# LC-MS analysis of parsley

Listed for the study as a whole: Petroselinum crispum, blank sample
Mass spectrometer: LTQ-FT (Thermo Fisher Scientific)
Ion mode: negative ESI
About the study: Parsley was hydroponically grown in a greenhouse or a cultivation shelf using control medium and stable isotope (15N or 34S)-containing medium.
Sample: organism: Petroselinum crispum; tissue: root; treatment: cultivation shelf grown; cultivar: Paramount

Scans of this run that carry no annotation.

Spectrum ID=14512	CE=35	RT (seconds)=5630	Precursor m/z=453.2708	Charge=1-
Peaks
407.331 ... 999, 435.050 ... 43
END

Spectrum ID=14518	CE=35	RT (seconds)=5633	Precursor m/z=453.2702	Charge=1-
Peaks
407.337 ... 999, 434.987 ... 43
END

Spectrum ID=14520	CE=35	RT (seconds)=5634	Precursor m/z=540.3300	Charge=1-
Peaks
480.364 ... 999
END

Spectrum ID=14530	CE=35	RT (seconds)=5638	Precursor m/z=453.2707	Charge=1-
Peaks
407.338 ... 999, 435.043 ... 53
END

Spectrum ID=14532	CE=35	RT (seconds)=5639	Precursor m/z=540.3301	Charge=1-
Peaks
480.370 ... 999
END

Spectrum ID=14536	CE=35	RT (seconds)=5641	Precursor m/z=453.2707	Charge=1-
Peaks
407.427 ... 999, 435.139 ... 49
END

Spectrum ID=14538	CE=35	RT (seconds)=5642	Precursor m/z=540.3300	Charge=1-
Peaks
480.363 ... 999
END

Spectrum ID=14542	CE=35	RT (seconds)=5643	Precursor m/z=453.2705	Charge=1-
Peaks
407.339 ... 999, 434.743 ... 21
END

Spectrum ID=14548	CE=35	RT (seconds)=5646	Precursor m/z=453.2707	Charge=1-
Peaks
407.433 ... 999, 435.017 ... 40
END

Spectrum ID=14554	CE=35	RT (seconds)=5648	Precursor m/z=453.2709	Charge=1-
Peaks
407.371 ... 999, 435.115 ... 54
END

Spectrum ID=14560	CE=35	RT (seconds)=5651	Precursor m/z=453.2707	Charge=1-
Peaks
407.351 ... 999, 435.048 ... 48
END

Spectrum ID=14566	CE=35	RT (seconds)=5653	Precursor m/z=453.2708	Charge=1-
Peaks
407.348 ... 999, 435.116 ... 78
END

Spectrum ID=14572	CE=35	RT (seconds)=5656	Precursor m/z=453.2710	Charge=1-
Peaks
407.443 ... 999, 435.095 ... 42
END

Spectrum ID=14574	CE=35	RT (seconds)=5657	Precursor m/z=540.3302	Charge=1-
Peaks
480.358 ... 999
END

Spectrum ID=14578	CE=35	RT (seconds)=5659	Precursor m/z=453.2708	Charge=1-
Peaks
407.328 ... 999, 434.942 ... 32
END

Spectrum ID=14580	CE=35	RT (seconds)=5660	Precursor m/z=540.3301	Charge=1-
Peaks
480.356 ... 999
END

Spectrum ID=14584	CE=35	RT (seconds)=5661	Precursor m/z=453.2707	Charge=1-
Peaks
407.382 ... 999, 435.036 ... 56
END

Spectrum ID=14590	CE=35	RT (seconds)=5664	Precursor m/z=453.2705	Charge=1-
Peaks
407.339 ... 999, 435.201 ... 47
END

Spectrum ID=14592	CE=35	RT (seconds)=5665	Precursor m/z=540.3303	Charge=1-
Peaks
480.372 ... 999
END

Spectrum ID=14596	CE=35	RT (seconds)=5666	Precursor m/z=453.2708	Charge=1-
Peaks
407.355 ... 999, 435.152 ... 44
END

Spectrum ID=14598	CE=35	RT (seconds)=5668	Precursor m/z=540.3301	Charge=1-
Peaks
480.358 ... 999
END

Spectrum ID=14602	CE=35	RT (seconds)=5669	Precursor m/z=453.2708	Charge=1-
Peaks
407.331 ... 999, 435.083 ... 33
END

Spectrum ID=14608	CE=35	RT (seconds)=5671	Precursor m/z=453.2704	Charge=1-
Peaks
407.348 ... 999, 435.115 ... 41
END

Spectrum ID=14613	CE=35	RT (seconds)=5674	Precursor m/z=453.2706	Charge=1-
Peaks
407.323 ... 999, 435.014 ... 47
END

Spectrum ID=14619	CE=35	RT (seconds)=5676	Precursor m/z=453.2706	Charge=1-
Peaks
407.304 ... 999, 435.055 ... 36
END

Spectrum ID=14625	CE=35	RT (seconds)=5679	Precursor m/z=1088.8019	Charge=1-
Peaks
443.948 ... 57, 554.683 ... 52, 571.344 ... 86,
592.886 ... 26, 713.843 ... 149, 741.502 ... 54,
758.918 ... 123, 759.644 ... 198, 789.390 ... 120,
790.730 ... 69, 827.074 ... 160, 836.615 ... 97,
837.947 ... 22, 851.553 ... 83, 881.281 ... 29,
930.641 ... 167, 958.813 ... 72, 988.917 ... 174,
1043.086 ... 562, 1043.792 ... 999, 1051.840 ... 31,
1059.446 ... 135, 1060.506 ... 79, 1069.236 ... 56,
1071.306 ... 88
END

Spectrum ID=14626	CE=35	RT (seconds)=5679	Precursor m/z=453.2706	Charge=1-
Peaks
407.409 ... 999, 435.235 ... 39
END

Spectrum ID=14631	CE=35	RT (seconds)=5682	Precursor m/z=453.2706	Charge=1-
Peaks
407.344 ... 999, 435.020 ... 54
END

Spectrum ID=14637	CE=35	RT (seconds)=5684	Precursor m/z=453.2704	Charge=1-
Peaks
407.342 ... 999, 435.030 ... 43
END

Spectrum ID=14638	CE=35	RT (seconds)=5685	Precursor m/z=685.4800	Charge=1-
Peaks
255.266 ... 434, 279.243 ... 999, 399.380 ... 24,
423.126 ... 133, 621.054 ... 26, 638.966 ... 23,
639.839 ... 21, 667.021 ... 53, 668.252 ... 23
END

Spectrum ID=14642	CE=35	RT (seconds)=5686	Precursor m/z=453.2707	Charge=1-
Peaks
407.354 ... 999, 435.001 ... 42
END

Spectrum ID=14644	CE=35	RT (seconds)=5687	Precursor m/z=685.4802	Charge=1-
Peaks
279.319 ... 999, 423.300 ... 100, 517.270 ... 21,
641.474 ... 23, 667.312 ... 90
END

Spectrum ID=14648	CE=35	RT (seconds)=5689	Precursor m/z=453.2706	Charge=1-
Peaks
407.357 ... 999, 435.059 ... 52
END

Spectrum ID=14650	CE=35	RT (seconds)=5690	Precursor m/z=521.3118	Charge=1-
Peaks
175.111 ... 25, 361.376 ... 140, 429.439 ... 646,
447.371 ... 999, 467.416 ... 29, 502.415 ... 20,
503.495 ... 34
END

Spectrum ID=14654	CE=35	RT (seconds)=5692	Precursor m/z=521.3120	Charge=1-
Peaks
175.054 ... 53, 429.371 ... 640, 447.370 ... 999,
467.459 ... 48, 477.314 ... 21, 503.501 ... 24,
505.466 ... 23
END

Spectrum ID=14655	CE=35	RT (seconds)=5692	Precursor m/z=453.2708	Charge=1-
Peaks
407.329 ... 999, 435.110 ... 54
END

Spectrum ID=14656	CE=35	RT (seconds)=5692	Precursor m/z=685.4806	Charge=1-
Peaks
255.314 ... 320, 279.281 ... 999, 371.010 ... 21,
423.366 ... 102, 447.403 ... 33, 611.216 ... 25,
649.658 ... 25, 667.362 ... 55
END

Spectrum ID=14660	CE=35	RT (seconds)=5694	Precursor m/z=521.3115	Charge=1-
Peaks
174.972 ... 44, 361.326 ... 134, 429.427 ... 591,
447.350 ... 999, 467.399 ... 28, 503.416 ... 30,
506.452 ... 30
END

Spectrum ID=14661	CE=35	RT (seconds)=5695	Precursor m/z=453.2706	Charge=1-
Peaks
407.353 ... 999, 435.081 ... 56
END

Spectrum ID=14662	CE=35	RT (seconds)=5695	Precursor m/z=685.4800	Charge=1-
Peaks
255.259 ... 294, 279.313 ... 999, 423.419 ... 107,
597.671 ... 30, 649.428 ... 20, 667.436 ... 23
END

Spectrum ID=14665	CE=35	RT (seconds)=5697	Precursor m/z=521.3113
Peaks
175.001 ... 38, 361.411 ... 130, 415.430 ... 24,
429.407 ... 620, 447.367 ... 999, 467.448 ... 34,
503.449 ... 39
END

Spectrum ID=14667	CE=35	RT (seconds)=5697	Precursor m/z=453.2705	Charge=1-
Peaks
407.361 ... 999, 435.094 ... 45
END

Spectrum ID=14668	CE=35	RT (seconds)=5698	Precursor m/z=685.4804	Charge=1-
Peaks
255.274 ... 321, 279.270 ... 999, 423.248 ... 236,
463.154 ... 27, 625.561 ... 22, 639.251 ... 21,
641.564 ... 20, 667.449 ... 36, 668.456 ... 74
END

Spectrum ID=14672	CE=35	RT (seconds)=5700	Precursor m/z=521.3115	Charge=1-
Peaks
174.966 ... 45, 361.441 ... 151, 415.347 ... 26,
429.431 ... 709, 447.387 ... 999, 467.378 ... 31,
477.516 ... 22, 503.533 ... 44
END

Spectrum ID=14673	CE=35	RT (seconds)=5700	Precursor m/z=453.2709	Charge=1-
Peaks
407.361 ... 999, 435.034 ... 70
END

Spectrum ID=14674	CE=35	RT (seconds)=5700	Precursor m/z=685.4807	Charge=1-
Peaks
255.239 ... 395, 279.262 ... 999, 423.370 ... 70,
447.351 ... 20, 621.475 ... 22, 624.453 ... 27,
666.838 ... 31, 668.439 ... 28
END

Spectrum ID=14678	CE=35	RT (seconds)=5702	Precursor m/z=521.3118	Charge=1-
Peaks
175.046 ... 57, 361.339 ... 130, 429.425 ... 619,
447.379 ... 999, 467.404 ... 29, 503.534 ... 47
END

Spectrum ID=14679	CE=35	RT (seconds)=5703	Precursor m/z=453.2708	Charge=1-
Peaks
407.352 ... 999, 435.109 ... 38
END

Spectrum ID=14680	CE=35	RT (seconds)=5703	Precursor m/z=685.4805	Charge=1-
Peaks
279.350 ... 999, 423.320 ... 150, 447.148 ... 39,
627.316 ... 25, 632.855 ... 36, 635.409 ... 24,
638.869 ... 35, 649.519 ... 27, 658.783 ... 39,
667.380 ... 82
END

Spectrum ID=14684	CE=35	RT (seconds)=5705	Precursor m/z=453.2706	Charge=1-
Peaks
407.337 ... 999, 435.131 ... 39
END

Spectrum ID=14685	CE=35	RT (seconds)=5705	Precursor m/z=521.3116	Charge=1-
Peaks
175.085 ... 35, 361.379 ... 149, 415.349 ... 22,
429.376 ... 771, 447.356 ... 999, 467.213 ... 66,
477.370 ... 28, 502.504 ... 25, 503.402 ... 61,
504.460 ... 25, 505.313 ... 33, 506.258 ... 23
END
